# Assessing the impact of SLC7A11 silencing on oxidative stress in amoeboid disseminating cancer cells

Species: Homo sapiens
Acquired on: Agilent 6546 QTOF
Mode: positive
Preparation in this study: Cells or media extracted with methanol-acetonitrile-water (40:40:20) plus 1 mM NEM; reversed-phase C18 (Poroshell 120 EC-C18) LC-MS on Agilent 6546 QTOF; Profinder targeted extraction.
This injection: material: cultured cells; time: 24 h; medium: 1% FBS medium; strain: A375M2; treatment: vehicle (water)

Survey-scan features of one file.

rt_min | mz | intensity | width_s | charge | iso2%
8.90 | 396.895 | 1.7e4 | 12 | - | -
8.90 | 115.027 | 1.7e4 | 10 | - | -
8.90 | 150.039 | 1.1e4 | 10 | - | -
8.90 | 246.025 | 8.7e3 | 11 | - | -
8.92 | 170.059 | 3.3e4 | 5 | 1 | -
8.92 | 400.112 | 2.5e4 | 9 | 1 | -
8.92 | 130.064 | 2.5e4 | 5 | - | -
8.92 | 742.972 | 1.8e4 | 10 | 1 | -
8.92 | 384.137 | 1.5e4 | 6 | 1 | -
8.92 | 562.091 | 1.5e4 | 5 | 1 | -
8.92 | 541.212 | 1.3e4 | 5 | 1 | -
8.92 | 387.962 | 1.2e4 | 10 | - | -
8.92 | 117.069 | 1.2e4 | 4 | - | -
8.92 | 588.823 | 1.1e4 | 67 | - | -
8.92 | 152.037 | 1.1e4 | 9 | - | -
8.92 | 384.149 | 9.3e3 | 3 | - | -
8.92 | 160.075 | 9.0e3 | 4 | - | -
8.92 | 576.079 | 9.0e3 | 5 | - | -
8.92 | 557.189 | 8.7e3 | 5 | - | -
8.92 | 598.053 | 7.1e3 | 5 | - | -
8.92 | 771.099 | 7.0e3 | 4 | - | -
8.92 | 227.078 | 6.4e3 | 3 | - | -
8.92 | 755.120 | 6.3e3 | 5 | - | -
8.92 | 614.022 | 5.6e3 | 8 | - | -
8.92 | 179.050 | 5.4e3 | 7 | - | -
8.94 | 127.065 | 1.4e4 | 12 | - | -
8.94 | 566.843 | 1.2e4 | 6 | - | -
8.94 | 374.912 | 1.1e4 | 10 | - | -
8.94 | 375.983 | 7.9e3 | 10 | - | -
8.94 | 389.077 | 6.5e3 | 5 | - | -
8.95 | 196.036 | 3.5e4 | 7 | 1 | 11
8.95 | 529.063 | 2.9e4 | 9 | 1 | -
8.95 | 140.070 | 2.6e4 | 10 | - | -
8.95 | 276.020 | 1.7e4 | 10 | 2 | -
8.95 | 585.899 | 1.3e4 | 10 | 1 | -
8.95 | 166.017 | 1.1e4 | 11 | - | -
8.95 | 571.911 | 1.1e4 | 10 | - | -
8.95 | 761.863 | 1.0e4 | 8 | - | -
8.95 | 726.995 | 9.9e3 | 8 | 1 | 66
8.95 | 120.011 | 9.8e3 | 10 | - | -
8.95 | 533.964 | 8.1e3 | 8 | - | -
8.95 | 312.037 | 6.2e3 | 8 | - | -
8.95 | 747.875 | 5.9e3 | 9 | - | -
8.95 | 745.893 | 5.5e3 | 8 | - | -
8.97 | 515.074 | 3.4e4 | 8 | 1 | -
8.97 | 164.001 | 2.0e4 | 10 | - | -
8.97 | 152.055 | 2.0e4 | 12 | - | -
8.97 | 428.151 | 1.7e4 | 5 | 1 | -
8.97 | 169.065 | 1.4e4 | 8 | - | -
8.97 | 338.002 | 1.3e4 | 9 | 1 | -
8.97 | 177.062 | 1.1e4 | 9 | 2 | -
8.97 | 373.994 | 9.4e3 | 9 | - | -
8.97 | 114.033 | 8.0e3 | 12 | - | -
8.97 | 450.133 | 6.8e3 | 4 | - | -
8.97 | 136.006 | 6.1e3 | 10 | - | -
8.97 | 200.020 | 5.7e3 | 8 | - | -
8.97 | 767.876 | 5.6e3 | 11 | - | -
8.97 | 127.023 | 5.6e3 | 9 | - | -
8.97 | 214.015 | 5.5e3 | 10 | - | -
8.99 | 284.009 | 3.6e4 | 10 | 2 | -
8.99 | 358.002 | 3.0e4 | 10 | - | -
8.99 | 109.013 | 2.9e4 | 10 | - | -
8.99 | 135.970 | 2.8e4 | 10 | - | -
8.99 | 377.995 | 2.1e4 | 10 | 1 | 21
8.99 | 383.127 | 1.9e4 | 10 | - | -
8.99 | 360.164 | 1.5e4 | 6 | - | -
8.99 | 128.059 | 1.5e4 | 12 | - | -
8.99 | 258.004 | 1.4e4 | 10 | - | -
8.99 | 198.060 | 1.4e4 | 10 | - | -
8.99 | 551.045 | 1.3e4 | 10 | - | -
8.99 | 164.088 | 1.3e4 | 12 | - | -
8.99 | 122.044 | 1.3e4 | 10 | - | -
8.99 | 212.075 | 1.2e4 | 8 | - | -
8.99 | 100.027 | 1.2e4 | 10 | - | -
8.99 | 124.060 | 1.1e4 | 10 | - | -
8.99 | 389.176 | 1.0e4 | 12 | - | -
8.99 | 310.019 | 9.8e3 | 10 | - | -
8.99 | 399.989 | 9.2e3 | 10 | - | -
8.99 | 613.897 | 8.0e3 | 11 | - | -
8.99 | 597.037 | 7.9e3 | 10 | - | -
8.99 | 122.027 | 7.7e3 | 9 | - | -
8.99 | 353.100 | 6.5e3 | 9 | - | -
8.99 | 110.975 | 6.5e3 | 12 | - | -
8.99 | 138.022 | 6.3e3 | 10 | - | -
9.00 | 202.923 | 2.1e4 | 16 | - | -
9.00 | 461.959 | 1.3e4 | 5 | - | -
9.00 | 591.915 | 1.3e4 | 12 | - | -
9.00 | 613.015 | 1.1e4 | 6 | - | -
9.00 | 475.969 | 8.3e3 | 6 | - | -
9.00 | 453.989 | 8.0e3 | 7 | - | -
9.00 | 261.144 | 7.7e3 | 4 | - | -
9.00 | 409.942 | 7.0e3 | 11 | - | -
9.00 | 425.989 | 6.8e3 | 6 | - | -
9.00 | 264.898 | 6.7e3 | 8 | - | -
9.00 | 607.880 | 5.9e3 | 12 | - | -
9.00 | 459.963 | 5.5e3 | 6 | - | -
9.02 | 216.122 | 1.2e4 | 5 | - | -
9.04 | 252.864 | 7.6e3 | 36 | - | -
9.04 | 455.941 | 6.5e3 | 6 | - | -
9.04 | 865.274 | 5.7e3 | 6 | 3 | -
9.07 | 213.068 | 5.6e3 | 8 | - | -
9.09 | 287.096 | 3.6e4 | 5 | 1 | -
9.09 | 198.140 | 3.3e4 | 5 | - | -
9.09 | 155.117 | 2.3e4 | 5 | - | -
9.09 | 169.133 | 2.2e4 | 5 | - | -
9.09 | 215.137 | 1.8e4 | 5 | - | -
9.09 | 143.081 | 1.6e4 | 5 | - | -
9.09 | 479.024 | 1.5e4 | 5 | - | -
9.09 | 231.119 | 1.1e4 | 5 | - | -
9.09 | 144.101 | 1.0e4 | 5 | - | -
9.09 | 308.193 | 9.1e3 | 4 | - | -
9.09 | 438.152 | 8.8e3 | 6 | - | -
9.09 | 443.054 | 8.6e3 | 6 | - | -
9.09 | 521.305 | 8.4e3 | 6 | 1 | -
9.09 | 141.065 | 8.1e3 | 5 | - | -
9.09 | 495.149 | 8.0e3 | 17 | - | -
9.09 | 633.004 | 7.6e3 | 5 | - | -
9.09 | 158.095 | 6.6e3 | 6 | - | -
9.09 | 654.985 | 6.4e3 | 5 | - | -
9.09 | 311.107 | 5.8e3 | 5 | - | -
9.09 | 494.990 | 5.7e3 | 5 | - | -
9.09 | 676.965 | 5.5e3 | 5 | - | -
9.10 | 457.042 | 2.4e4 | 5 | 1 | -
9.10 | 357.071 | 1.9e4 | 9 | 1 | -
9.10 | 281.079 | 1.4e4 | 5 | - | -
9.10 | 124.075 | 8.6e3 | 6 | - | -
9.10 | 409.202 | 6.8e3 | 8 | 1 | -
9.10 | 501.007 | 6.4e3 | 5 | - | -
9.10 | 629.398 | 6.3e3 | 4 | - | -
9.10 | 463.047 | 5.8e3 | 4 | - | -
9.10 | 441.065 | 5.5e3 | 5 | - | -
9.12 | 882.563 | 1.6e4 | 6 | - | -
9.12 | 171.112 | 1.0e4 | 5 | - | -
9.12 | 230.889 | 5.9e3 | 22 | - | -
9.12 | 610.389 | 5.4e3 | 6 | - | -
9.14 | 365.155 | 3.3e4 | 5 | 1 | -
9.14 | 344.226 | 2.6e4 | 4 | 1 | -
9.14 | 441.785 | 1.0e4 | 6 | - | -
9.14 | 372.257 | 7.8e3 | 5 | - | -
9.14 | 275.145 | 6.4e3 | 7 | - | -
9.14 | 133.085 | 5.9e3 | 4 | - | -
9.15 | 473.168 | 2.8e4 | 15 | 1 | -
9.15 | 102.925 | 2.6e4 | 21 | - | -
9.15 | 116.941 | 2.0e4 | 23 | - | -
9.15 | 185.091 | 1.2e4 | 5 | - | -
9.15 | 450.809 | 7.3e3 | 25 | - | -
9.17 | 223.140 | 1.3e4 | 5 | - | -
9.17 | 239.966 | 1.0e4 | 23 | - | -
9.17 | 302.890 | 9.8e3 | 23 | - | -
9.17 | 200.928 | 9.5e3 | 23 | - | -
9.17 | 128.070 | 6.9e3 | 6 | - | -
9.17 | 379.232 | 6.3e3 | 5 | - | -
9.19 | 289.684 | 1.1e4 | 6 | 2 | -
9.19 | 304.885 | 7.4e3 | 23 | - | -
9.19 | 600.343 | 7.3e3 | 5 | - | -
9.19 | 254.185 | 7.1e3 | 8 | - | -
9.19 | 183.112 | 6.8e3 | 7 | - | -
9.19 | 453.316 | 6.0e3 | 5 | - | -
9.19 | 155.081 | 6.0e3 | 13 | - | -
9.22 | 190.106 | 1.8e4 | 6 | - | -
9.22 | 213.101 | 1.7e4 | 6 | - | -
9.24 | 218.938 | 2.5e4 | 23 | - | -
9.24 | 227.174 | 1.0e4 | 8 | - | -
9.24 | 169.096 | 7.7e3 | 6 | - | -
9.24 | 126.936 | 7.6e3 | 20 | - | -
9.24 | 130.086 | 7.1e3 | 5 | - | -
9.24 | 274.059 | 7.0e3 | 6 | - | -
9.24 | 282.892 | 6.7e3 | 18 | - | -
9.24 | 118.946 | 6.1e3 | 19 | - | -
9.24 | 100.111 | 5.9e3 | 8 | - | -
9.24 | 326.867 | 5.7e3 | 15 | - | -
9.25 | 590.363 | 3.2e4 | 5 | 1 | 10
9.25 | 198.939 | 1.8e4 | 23 | - | -
9.25 | 456.825 | 9.6e3 | 27 | - | -
9.25 | 372.869 | 7.7e3 | 57 | - | -
9.25 | 418.866 | 5.5e3 | 17 | - | -
9.27 | 473.167 | 2.1e4 | 5 | - | -
9.27 | 363.160 | 2.0e4 | 5 | 1 | -
9.27 | 117.931 | 8.8e3 | 20 | - | -
9.27 | 278.905 | 8.8e3 | 23 | - | -
9.29 | 441.786 | 3.2e4 | 6 | 2 | -
9.29 | 246.933 | 2.3e4 | 23 | - | -
9.29 | 882.564 | 2.3e4 | 6 | 1 | -
9.29 | 180.929 | 1.8e4 | 23 | - | -
9.29 | 298.869 | 1.2e4 | 22 | - | -
9.29 | 103.955 | 1.1e4 | 21 | - | -
9.29 | 140.949 | 9.9e3 | 24 | - | -
9.29 | 136.930 | 7.2e3 | 23 | - | -
9.29 | 604.790 | 6.2e3 | 25 | - | -
9.30 | 109.943 | 8.3e3 | 22 | - | -
9.30 | 414.838 | 8.1e3 | 23 | - | -
9.30 | 394.851 | 5.8e3 | 65 | - | -
9.32 | 102.091 | 1.5e4 | 6 | - | -
9.32 | 583.374 | 1.4e4 | 9 | 2 | -
9.32 | 196.916 | 9.9e3 | 24 | - | -
9.32 | 218.888 | 8.6e3 | 30 | - | -
9.32 | 124.075 | 7.1e3 | 5 | - | -
9.32 | 453.228 | 7.1e3 | 8 | - | -
9.32 | 110.008 | 6.6e3 | 22 | - | -
9.32 | 136.061 | 5.8e3 | 17 | - | -
